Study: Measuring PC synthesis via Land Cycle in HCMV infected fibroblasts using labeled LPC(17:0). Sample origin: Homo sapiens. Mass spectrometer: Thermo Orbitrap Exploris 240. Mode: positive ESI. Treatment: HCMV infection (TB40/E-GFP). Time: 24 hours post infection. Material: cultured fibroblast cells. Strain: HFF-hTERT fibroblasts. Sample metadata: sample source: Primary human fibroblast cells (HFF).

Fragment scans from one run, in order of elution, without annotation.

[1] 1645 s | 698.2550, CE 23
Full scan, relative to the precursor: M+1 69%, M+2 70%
m/e;Int.
101.0142;34.9
124.1096;29.6
221.0846;61.7
239.0958;62.3
295.1034;78.6
299.0622;41.1
369.1221;100.0
449.9880;33.1
565.3500;35.8

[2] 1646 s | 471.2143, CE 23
m/e;Int.
170.9001;5.7
188.1557;5.9
256.7711;6.1
272.9000;5.6
332.2809;5.6
375.2868;5.8
397.1612;6.1
405.3220;5.8
458.7100;6.4
471.2143;100.0

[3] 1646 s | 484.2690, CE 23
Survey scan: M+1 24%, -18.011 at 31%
m/e;Int.
89.0596;13.5
103.8768;11.5
115.9985;10.1
277.0197;9.6
292.7918;10.8
399.1776;11.6
467.3585;19.1
484.2739;100.0

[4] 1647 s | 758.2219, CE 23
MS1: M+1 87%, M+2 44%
m/e;Int.
221.0847;16.8
239.0950;19.0
281.0507;32.0
299.0614;100.0
341.0186;15.2
355.0695;43.5
359.0283;30.3
415.0363;41.6
429.0888;63.2
503.1065;48.4

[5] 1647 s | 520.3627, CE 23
m/e;Int.
130.8295;90.7
156.8921;92.4
174.8184;92.1
196.1488;92.1
220.7748;93.4
271.0981;88.7
300.0648;100.0

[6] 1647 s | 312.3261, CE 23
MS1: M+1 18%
m/e;Int.
172.7919;3.0
182.9031;4.4
196.1621;2.7
312.3259;100.0

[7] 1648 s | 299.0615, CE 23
m/e;Int.
110.1012;28.4
119.8600;22.8
225.1278;100.0

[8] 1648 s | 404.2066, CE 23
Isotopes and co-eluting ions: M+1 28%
m/e;Int.
57.6783;77.4
62.4660;76.8
69.3291;69.4
80.1721;80.2
83.1422;75.1
130.5123;84.3
136.4970;100.0
216.1399;73.2
318.9674;90.2
361.8156;79.9

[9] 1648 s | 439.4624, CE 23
m/e;Int.
102.9489;98.2
139.1058;83.8
142.9398;86.2
185.0858;86.1
200.7661;95.2
218.0251;92.5
258.1825;100.0
273.7778;96.5
347.6702;88.1
428.3691;93.8

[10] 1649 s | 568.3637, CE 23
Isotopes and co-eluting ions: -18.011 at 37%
m/e;Int.
73.9974;93.1
79.4733;93.6
90.4288;100.0
122.3190;91.8
140.7182;93.3
276.6459;96.8
427.9805;95.3

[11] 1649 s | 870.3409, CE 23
m/e;Int.
117.9811;77.4
124.8852;80.3
262.0240;86.1
333.9954;80.5
373.3971;90.7
459.7600;91.4
503.0281;100.0
545.6870;81.8
824.1445;82.9

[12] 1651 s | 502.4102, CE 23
m/e;Int.
67.0223;33.2
75.9013;30.9
115.0993;31.5
167.0550;34.8
230.1591;38.2
273.2525;33.4
281.0513;62.5
283.8494;34.2
299.0623;76.2
415.0366;100.0

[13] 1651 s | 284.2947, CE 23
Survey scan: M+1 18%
m/e;Int.
284.2945;100.0

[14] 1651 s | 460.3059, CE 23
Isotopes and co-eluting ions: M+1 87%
m/e;Int.
53.9367;100.0
74.9835;73.9
135.1592;81.6
156.9846;90.4
162.8704;85.0
230.8664;81.2
391.1489;78.6
454.8903;90.1

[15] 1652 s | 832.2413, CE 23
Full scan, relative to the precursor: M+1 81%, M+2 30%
m/e;Int.
131.9143;7.5
186.1523;7.1
221.0847;12.0
239.0952;12.7
281.0508;12.4
299.0618;35.0
355.0698;100.0
359.0285;12.1
415.0364;8.0
744.6125;7.4

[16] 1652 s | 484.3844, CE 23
m/e;Int.
104.9779;58.4
133.0856;78.7
139.8900;70.2
287.1246;62.0
399.1764;100.0

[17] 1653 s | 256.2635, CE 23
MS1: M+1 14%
m/e;Int.
256.2632;100.0

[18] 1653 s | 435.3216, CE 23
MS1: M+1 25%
m/e;Int.
213.8082;100.0
388.1984;98.3
431.4889;97.2

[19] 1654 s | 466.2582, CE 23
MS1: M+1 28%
m/e;Int.
83.8829;95.4
94.9443;93.5
347.9168;100.0

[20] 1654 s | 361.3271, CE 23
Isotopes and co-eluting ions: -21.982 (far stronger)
m/e;Int.
52.9022;4.4
53.9522;4.5
56.0053;4.3
63.0801;4.5
74.0956;4.3
88.9780;5.5
313.0975;4.5
338.2733;4.7
345.2212;4.5
361.3269;100.0

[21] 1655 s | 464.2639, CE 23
m/e;Int.
61.0397;86.0
160.8417;87.6
192.1615;100.0
215.1906;93.8
263.8824;89.8
268.0264;78.0
280.9218;78.2
350.8296;74.3

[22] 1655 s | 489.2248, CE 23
m/e;Int.
59.9562;1.9
196.0857;2.0
249.0819;2.0
345.0895;1.9
377.1876;40.0
433.2498;48.1
489.2250;100.0

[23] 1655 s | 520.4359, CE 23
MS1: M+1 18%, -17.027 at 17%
m/e;Int.
57.0758;82.3
67.9985;90.7
84.9937;89.3
95.9846;86.6
187.1373;93.0
203.0677;76.5
233.2387;72.0
360.8897;100.0
385.7355;81.2
488.0559;86.4

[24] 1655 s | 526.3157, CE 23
m/e;Int.
150.8244;66.3
164.1033;70.8
194.1569;64.4
282.9710;64.4
327.2019;100.0
459.2030;79.2
481.9633;67.7
482.8929;73.7

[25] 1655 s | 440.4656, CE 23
m/e;Int.
166.1778;56.3
202.0657;100.0
369.1310;55.1

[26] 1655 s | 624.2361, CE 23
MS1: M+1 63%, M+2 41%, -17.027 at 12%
m/e;Int.
69.8971;59.8
75.9377;66.6
264.1225;72.1
295.1024;100.0
584.3246;71.9

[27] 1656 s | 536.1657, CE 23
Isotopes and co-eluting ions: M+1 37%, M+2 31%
m/e;Int.
71.9816;21.3
103.9360;22.8
183.9793;20.1
262.8686;21.0
263.9379;20.1
281.0507;55.4
299.0618;100.0
415.0355;67.5
503.1052;31.1
532.5077;23.7

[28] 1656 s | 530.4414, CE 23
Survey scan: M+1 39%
m/e;Int.
56.6402;83.1
70.5785;93.4
74.2010;78.9
74.7052;83.3
82.4541;87.2
89.6630;88.7
103.2121;100.0
118.6092;85.9
127.3905;84.1
373.3902;88.6

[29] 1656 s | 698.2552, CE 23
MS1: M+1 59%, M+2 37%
m/e;Int.
132.9464;33.5
138.0060;32.4
202.0889;59.5
221.0839;39.8
239.0952;100.0
247.2027;38.2
295.1029;91.5
329.2423;31.7
349.3630;30.1
369.1221;91.1

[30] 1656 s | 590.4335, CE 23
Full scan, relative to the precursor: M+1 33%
m/e;Int.
66.5801;22.9
76.2769;28.0
86.3357;25.0
96.2379;24.9
102.1277;100.0
111.5572;22.8
146.5688;24.0
203.7253;24.5
534.5318;29.2

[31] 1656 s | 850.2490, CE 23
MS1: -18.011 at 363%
m/e;Int.
222.0619;45.9
326.2266;46.2
355.0712;100.0
356.0726;76.4
356.8912;46.0
361.2452;54.0
371.1026;72.9
429.0899;60.5
432.0925;47.0
480.0047;53.9

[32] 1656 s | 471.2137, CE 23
m/e;Int.
57.0121;5.2
74.0708;5.1
85.1017;5.1
102.9738;5.5
120.8596;5.6
131.8498;5.2
140.8812;5.4
405.3222;6.8
463.8242;5.5
471.2139;100.0

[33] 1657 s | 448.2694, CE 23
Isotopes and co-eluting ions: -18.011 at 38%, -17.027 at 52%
m/e;Int.
55.0436;43.3
187.1353;46.1
428.9447;46.9
430.1506;100.0

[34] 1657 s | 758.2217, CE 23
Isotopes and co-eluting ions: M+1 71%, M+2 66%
m/e;Int.
221.0845;14.9
225.0425;10.8
239.0952;18.4
281.0509;38.8
299.0616;100.0
355.0701;39.0
359.0280;41.4
415.0371;47.4
429.0882;61.3
503.1067;70.1

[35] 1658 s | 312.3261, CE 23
m/e;Int.
56.8930;5.0
140.1637;4.5
215.1602;6.1
299.6704;5.1
312.3261;100.0

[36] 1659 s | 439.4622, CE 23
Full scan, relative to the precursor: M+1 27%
m/e;Int.
61.9164;82.8
94.8675;88.6
135.9958;100.0
196.9179;82.8
273.7717;92.2
358.0861;93.7
397.2054;91.8

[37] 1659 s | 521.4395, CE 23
m/e;Int.
139.8487;100.0
225.1352;79.7
258.3118;89.6
279.2090;82.9

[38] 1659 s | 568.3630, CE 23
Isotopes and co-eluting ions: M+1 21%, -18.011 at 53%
m/e;Int.
103.9451;100.0
185.8418;85.7
311.8479;77.0
324.7071;79.2
378.3727;85.0
388.0613;75.0
395.9334;74.0
440.5098;79.4
476.7219;88.2
515.2976;75.0

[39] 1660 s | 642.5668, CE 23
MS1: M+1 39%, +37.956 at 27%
m/e;Int.
133.0098;68.7
191.1066;100.0
279.0260;64.7
302.9635;73.1
444.3731;74.3

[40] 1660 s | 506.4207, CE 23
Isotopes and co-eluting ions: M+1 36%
m/e;Int.
56.0237;89.3
145.1746;93.2
212.1514;79.5
411.6893;100.0

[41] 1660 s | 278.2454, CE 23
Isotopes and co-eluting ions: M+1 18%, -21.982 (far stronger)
m/e;Int.
62.0189;18.9
149.0237;24.6
167.8482;21.2
170.8783;24.0
179.0638;22.3
278.2451;100.0

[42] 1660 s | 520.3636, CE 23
m/e;Int.
62.9050;87.5
97.9391;86.2
129.1628;86.9
141.0945;95.8
282.0509;96.0
406.9038;92.4
465.1610;97.8
494.6600;89.0
513.7847;100.0

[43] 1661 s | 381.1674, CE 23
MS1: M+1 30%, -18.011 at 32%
m/e;Int.
124.8307;1.7
223.2643;1.8
255.0381;1.7
306.2015;2.4
335.9791;2.1
381.1671;100.0

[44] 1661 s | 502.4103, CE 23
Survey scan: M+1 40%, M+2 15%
m/e;Int.
90.8864;28.4
110.0740;30.4
185.8511;28.1
194.1803;30.3
249.9022;28.0
281.0518;38.5
299.0616;100.0
415.0364;49.9
426.9085;26.9

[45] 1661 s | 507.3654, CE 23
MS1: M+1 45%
m/e;Int.
59.0647;4.0
64.0588;4.5
72.9332;4.7
113.9139;5.0
155.0803;4.7
158.9375;4.2
465.7507;4.8
507.3657;100.0

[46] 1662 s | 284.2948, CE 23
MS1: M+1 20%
m/e;Int.
284.2946;100.0

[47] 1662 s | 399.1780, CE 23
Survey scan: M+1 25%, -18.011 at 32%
m/e;Int.
54.0217;0.7
66.8968;0.8
96.0214;0.6
116.1071;1.1
117.1049;0.6
134.1174;1.8
176.2184;0.6
219.0462;0.6
380.3506;1.0
399.1777;100.0

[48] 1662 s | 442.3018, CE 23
m/e;Int.
133.9066;3.5
143.0726;3.6
249.0032;3.9
369.4081;3.7
377.2934;3.0
413.0328;3.8
422.2499;3.3
442.3005;100.0

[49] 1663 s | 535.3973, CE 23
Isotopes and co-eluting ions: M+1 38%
m/e;Int.
214.0312;5.1
234.8676;5.4
289.9876;5.2
299.0625;8.9
390.0918;4.6
401.4199;4.6
459.3398;5.4
503.1036;9.4
535.3967;100.0

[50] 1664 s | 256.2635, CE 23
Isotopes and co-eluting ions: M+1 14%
m/e;Int.
256.1858;0.8
256.2634;100.0

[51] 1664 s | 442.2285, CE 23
m/e;Int.
60.9444;5.1
77.0305;4.4
83.9542;5.7
209.8268;5.1
269.9783;4.9
288.8304;4.8
293.0008;4.7
417.0328;5.4
442.2283;100.0

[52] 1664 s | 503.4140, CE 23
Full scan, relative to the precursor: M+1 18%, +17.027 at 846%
m/e;Int.
54.0758;26.0
149.0450;50.0
167.0556;30.7
202.0657;42.7
242.2685;24.9
281.0518;44.8
299.0612;100.0
319.3929;23.8
359.0268;34.9
415.0369;66.4

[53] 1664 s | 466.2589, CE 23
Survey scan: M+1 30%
m/e;Int.
204.2606;100.0
208.1048;94.8
408.4501;96.6

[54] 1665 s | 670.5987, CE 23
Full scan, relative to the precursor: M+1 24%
m/e;Int.
71.8232;70.8
76.6939;57.7
131.6584;58.1
202.0657;100.0
217.2547;68.0

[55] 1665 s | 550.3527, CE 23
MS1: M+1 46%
m/e;Int.
82.2136;95.2
89.7244;100.0
126.2824;96.9
127.1468;87.3
183.7339;94.1
360.9561;94.4
509.0742;84.0

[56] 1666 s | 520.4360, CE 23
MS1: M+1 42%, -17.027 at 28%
m/e;Int.
137.8507;81.9
149.9827;100.0
201.9339;77.0
310.2414;78.3
337.2038;86.5
393.2192;93.4
423.1727;95.0

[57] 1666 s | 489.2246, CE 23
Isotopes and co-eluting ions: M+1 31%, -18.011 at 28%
m/e;Int.
64.9930;2.2
118.8789;2.0
377.1875;4.8
433.2502;3.6
489.2254;100.0

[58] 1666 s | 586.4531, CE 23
m/e;Int.
103.0991;48.7
114.8538;50.5
120.9075;50.5
166.0894;45.0
174.0159;56.6
202.0888;100.0
222.0231;54.5
445.0408;56.1
498.8735;49.7

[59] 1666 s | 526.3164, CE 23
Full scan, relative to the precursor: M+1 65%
m/e;Int.
89.0599;69.3
103.1174;51.7
110.0782;52.5
126.8301;56.9
133.0859;58.9
176.1738;57.7
250.0436;60.9
327.2013;100.0
472.3912;59.7

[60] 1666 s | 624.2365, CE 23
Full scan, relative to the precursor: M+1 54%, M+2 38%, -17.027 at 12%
m/e;Int.
295.1043;100.0
297.1436;79.2
329.1770;78.7
364.0400;80.9
367.0283;82.1
412.1194;79.2
426.1367;68.4
427.8799;72.9
